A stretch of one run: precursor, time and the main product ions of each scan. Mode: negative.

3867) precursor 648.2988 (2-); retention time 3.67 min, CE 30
1089.546 100
1090.548 49
625.296 32
544.269 26
625.797 20
957.505 15
544.771 15
1251.599 14
161.045 12
1252.600 9
1071.537 8
958.507 7
1072.540 4
1091.540 4

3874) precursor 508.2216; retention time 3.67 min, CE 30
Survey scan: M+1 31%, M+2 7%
508.221 100
330.173 6
328.158 3
192.033 1
79.957 1
80.965 1
261.105 1

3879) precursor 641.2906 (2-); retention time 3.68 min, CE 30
1075.531 100
1076.533 49
618.288 42
537.262 32
618.790 23
1237.584 16
537.766 15
943.489 14
161.045 13
1057.519 9
1238.596 8
944.501 6
1077.538 4
1058.533 4

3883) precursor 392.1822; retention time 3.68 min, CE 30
348.147 100
124.007 93
210.077 9
357.144 5
392.179 5
166.087 4

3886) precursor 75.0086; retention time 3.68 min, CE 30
75.009 100
72.993 1

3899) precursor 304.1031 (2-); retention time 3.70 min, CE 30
241.108 100
80.965 99
79.957 88
96.960 50
510.251 39
528.254 20
71.035 16
526.255 15
172.580 14
179.474 14

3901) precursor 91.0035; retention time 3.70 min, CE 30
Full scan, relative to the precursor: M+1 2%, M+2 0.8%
44.998 100

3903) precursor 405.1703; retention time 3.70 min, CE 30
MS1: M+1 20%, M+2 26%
323.197 100
80.965 51
405.167 41
341.207 12
305.176 7
281.185 6
171.102 6
225.113 5
151.076 4
162.839 3
368.972 3

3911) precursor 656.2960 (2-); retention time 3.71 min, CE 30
610.290 100
1059.536 96
1105.542 66
610.792 53
1060.539 47
529.264 38
1106.544 33
633.293 26
161.045 26
1221.587 20
529.766 20
552.267 16
1267.583 15
633.795 14

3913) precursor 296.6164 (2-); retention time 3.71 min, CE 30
296.616 100
96.960 7
80.965 4
143.901 3
496.273 3
79.957 2
512.262 2
279.161 1
168.104 1
112.937 1
253.144 1
235.137 1
511.250 1
254.647 1

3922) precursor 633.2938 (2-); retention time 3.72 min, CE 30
1059.536 100
1060.537 50
610.290 30
610.790 27
529.264 25
1221.587 18
529.766 13
927.491 13
161.045 13
1222.585 10
1041.524 7
928.490 6
1061.541 4
1042.530 4

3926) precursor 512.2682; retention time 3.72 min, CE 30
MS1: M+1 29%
512.267 100
56.920 4
56.916 1

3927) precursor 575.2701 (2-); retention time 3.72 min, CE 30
943.489 100
944.492 45
552.267 32
471.241 25
1105.541 22
552.768 17
811.447 12
161.045 11
1106.545 11
471.742 11
925.482 7
131.035 4
812.450 4

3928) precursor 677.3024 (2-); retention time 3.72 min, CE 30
1309.603 100
1310.607 66
1147.546 12
1105.528 10
1249.582 8
552.266 8
221.065 8
1148.561 7
633.293 7
1311.605 7
973.504 6
633.793 6
1250.589 6
1106.548 5

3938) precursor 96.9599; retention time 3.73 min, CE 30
96.960 100
78.959 3

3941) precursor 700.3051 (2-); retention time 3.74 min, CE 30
1309.603 100
1310.607 66
633.293 13
1311.608 10
633.795 8
1105.543 8
1249.586 8
552.267 8
973.499 6
552.768 5
1250.594 5
665.259 4
145.517 4
1106.549 4

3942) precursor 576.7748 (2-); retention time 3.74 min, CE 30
945.494 100
944.492 57
553.270 40
1107.546 31
472.243 26
946.498 23
943.487 14
161.045 11
553.771 11
813.456 10
471.741 9
552.769 9
812.451 9
927.482 8

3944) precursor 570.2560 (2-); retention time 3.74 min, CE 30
1105.540 100
1106.544 50
241.094 10
122.841 4
1107.541 4
925.480 4

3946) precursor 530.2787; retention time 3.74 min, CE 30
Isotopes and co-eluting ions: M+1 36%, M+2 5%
530.276 100
58.921 4
154.062 1

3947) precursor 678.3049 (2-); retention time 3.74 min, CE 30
1310.607 100
1311.610 44
1309.605 14
1312.611 13
1250.588 11
1106.545 8
633.795 8
221.066 7
552.769 6
974.504 6
1251.587 4
145.628 4
179.056 4
1292.597 4

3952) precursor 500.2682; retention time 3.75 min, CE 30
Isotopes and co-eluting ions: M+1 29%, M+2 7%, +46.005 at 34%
500.268 100
55.586 4

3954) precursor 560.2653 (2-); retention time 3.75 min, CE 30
913.478 100
914.483 49
537.262 33
1075.530 25
456.235 25
537.764 18
560.258 14
1076.533 13
161.045 12
781.435 11
456.738 10
895.473 5
131.035 4
159.031 4

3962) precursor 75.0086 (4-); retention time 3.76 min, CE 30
75.009 100
72.993 1
227.297 1

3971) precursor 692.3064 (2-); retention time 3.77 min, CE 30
1293.610 100
1294.613 63
675.244 14
625.297 14
331.141 11
1233.589 11
361.151 10
625.798 9
1295.608 7
1089.548 7
649.265 7
544.268 6
957.504 6
1234.590 5

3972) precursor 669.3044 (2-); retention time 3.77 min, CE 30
1293.609 100
1294.613 68
1233.585 12
1089.546 11
625.296 10
1295.616 9
957.506 7
1234.594 7
544.270 6
1090.549 5
625.797 5
544.770 4
143.739 4
1189.603 3

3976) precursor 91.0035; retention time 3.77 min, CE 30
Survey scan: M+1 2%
44.998 100

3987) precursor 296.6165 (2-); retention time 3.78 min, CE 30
296.616 100
96.960 5
496.275 3
80.965 2
79.957 1
143.901 1
512.268 1
497.276 1
252.135 1

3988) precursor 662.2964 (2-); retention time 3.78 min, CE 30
1279.594 100
1280.597 63
618.290 12
1219.578 12
1075.534 9
1220.583 9
537.257 9
943.491 9
1281.583 8
171.006 8
1076.530 6
152.996 5
618.789 5
221.067 4

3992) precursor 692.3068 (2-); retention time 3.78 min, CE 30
1294.614 100
331.141 46
675.243 43
1295.615 42
361.150 32
1293.611 29
625.797 29
1234.594 22
649.265 21
544.771 19
215.082 17
1090.545 16
625.304 13
958.502 13

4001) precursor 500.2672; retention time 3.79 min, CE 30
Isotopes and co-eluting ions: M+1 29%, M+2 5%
500.267 100
500.459 1
500.421 1
500.073 1
500.113 1

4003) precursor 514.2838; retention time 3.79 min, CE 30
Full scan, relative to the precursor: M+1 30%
514.283 100
57.144 4

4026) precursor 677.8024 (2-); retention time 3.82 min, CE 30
1105.541 100
633.294 77
552.266 71
1106.543 59
973.500 53
633.796 47
1249.582 46
1309.602 44
552.768 41
1250.586 33
974.500 32
1310.606 30
1263.597 22
1107.545 21

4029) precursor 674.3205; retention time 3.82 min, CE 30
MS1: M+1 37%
674.320 100
74.926 4

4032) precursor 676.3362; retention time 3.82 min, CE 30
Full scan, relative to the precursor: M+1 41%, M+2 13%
676.334 100
552.265 1
101.024 1
633.294 1
85.029 1

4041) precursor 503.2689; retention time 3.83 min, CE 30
503.271 100
55.920 3
96.960 2
55.916 1

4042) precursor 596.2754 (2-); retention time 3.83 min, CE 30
1147.551 100
1148.554 57
1087.528 9
552.267 8
943.489 7
1088.529 6
811.444 5
471.242 4
127.510 4
925.477 4
1105.542 4
1149.553 3
552.767 3

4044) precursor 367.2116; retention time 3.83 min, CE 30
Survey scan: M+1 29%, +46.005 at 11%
367.212 100
287.128 6
80.965 2
287.055 2
79.957 1
85.029 1
96.960 1
305.211 1
50.969 1
68.932 1

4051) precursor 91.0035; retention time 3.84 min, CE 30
44.998 100

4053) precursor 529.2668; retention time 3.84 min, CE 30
529.266 100
58.921 22
124.007 6
166.018 5
58.917 3
483.331 3
80.965 2
154.063 2
374.161 1
447.268 1

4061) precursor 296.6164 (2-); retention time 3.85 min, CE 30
296.616 100
96.960 4
496.273 3
80.965 1
512.267 1
79.957 1
497.278 1

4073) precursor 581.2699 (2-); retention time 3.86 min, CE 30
1117.540 100
1118.545 53
1057.523 11
913.479 7
537.260 6
1058.528 5
513.270 5
1119.532 5
456.238 4
124.175 4
781.437 4
1075.533 3

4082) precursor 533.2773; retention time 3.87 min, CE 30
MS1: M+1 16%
533.281 100
59.255 3
59.144 1
80.965 1

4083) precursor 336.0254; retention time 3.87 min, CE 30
336.026 100
256.069 96
254.053 89
255.065 18
253.051 8
79.957 7
149.024 5
80.965 3

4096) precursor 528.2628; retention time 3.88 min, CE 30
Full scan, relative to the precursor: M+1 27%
528.262 100
124.007 1

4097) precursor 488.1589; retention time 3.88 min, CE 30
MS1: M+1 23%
359.116 100
360.119 4
197.064 4

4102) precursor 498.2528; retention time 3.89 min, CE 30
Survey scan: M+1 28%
498.252 100
55.362 4

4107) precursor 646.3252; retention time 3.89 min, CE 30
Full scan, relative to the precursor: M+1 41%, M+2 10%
646.325 100
152.996 1
554.245 1
80.965 1

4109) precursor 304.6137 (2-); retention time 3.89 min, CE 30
304.614 100
96.960 5
80.965 5
512.267 4
79.957 3
223.133 2
513.278 1
308.790 1
422.224 1
208.193 1
87.900 1
403.910 1
360.746 1
98.041 1

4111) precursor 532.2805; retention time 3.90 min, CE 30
532.279 100
59.032 1

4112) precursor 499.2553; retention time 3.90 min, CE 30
499.255 100
55.474 4

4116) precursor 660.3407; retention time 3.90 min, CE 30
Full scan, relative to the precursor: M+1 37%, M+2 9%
660.339 100
171.006 1
152.995 1

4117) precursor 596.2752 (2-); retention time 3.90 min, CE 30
943.487 100
552.266 90
1147.549 71
471.240 61
1087.531 50
811.447 44
944.492 43
471.743 35
516.286 35
1148.558 33
528.263 31
552.767 28
1088.523 26
514.286 22

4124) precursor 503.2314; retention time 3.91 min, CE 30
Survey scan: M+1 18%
503.229 100
96.960 4
55.916 4
421.260 1
80.965 1
154.060 1
323.219 1
160.841 1

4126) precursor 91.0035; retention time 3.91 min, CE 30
44.998 100

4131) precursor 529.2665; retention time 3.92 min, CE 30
529.264 100
58.921 10
58.917 1
448.280 1
154.062 1
483.330 1
124.007 1
80.965 1
122.976 1
166.018 1

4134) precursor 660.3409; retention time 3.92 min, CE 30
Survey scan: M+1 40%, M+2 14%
660.340 100
171.006 13
152.996 13
96.960 5
78.959 4
433.236 3
279.234 2
563.384 1
570.199 1
227.033 1
625.114 1
489.261 1
650.107 1
260.904 1

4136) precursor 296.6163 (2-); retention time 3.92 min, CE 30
296.616 100
96.960 3
496.274 3
80.965 1
497.276 1
79.957 1
512.266 1

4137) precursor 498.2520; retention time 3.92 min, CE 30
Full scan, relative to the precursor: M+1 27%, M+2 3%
96.960 100
353.153 86
125.071 80
80.965 56
343.681 55
388.179 36

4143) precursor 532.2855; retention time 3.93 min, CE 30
532.279 100
145.098 1
59.032 1
448.281 1

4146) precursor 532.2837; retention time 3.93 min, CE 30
532.279 100
145.098 1
59.032 1

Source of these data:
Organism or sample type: Mus musculus
Instrument: Thermo Orbitrap Exploris 120
Run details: time: 8 weeks; dose: 0 mg/kg; material: ileal contents; treatment: saline control (gavage); strain: C57BL/6J; extract: 80% methanol-water
Study: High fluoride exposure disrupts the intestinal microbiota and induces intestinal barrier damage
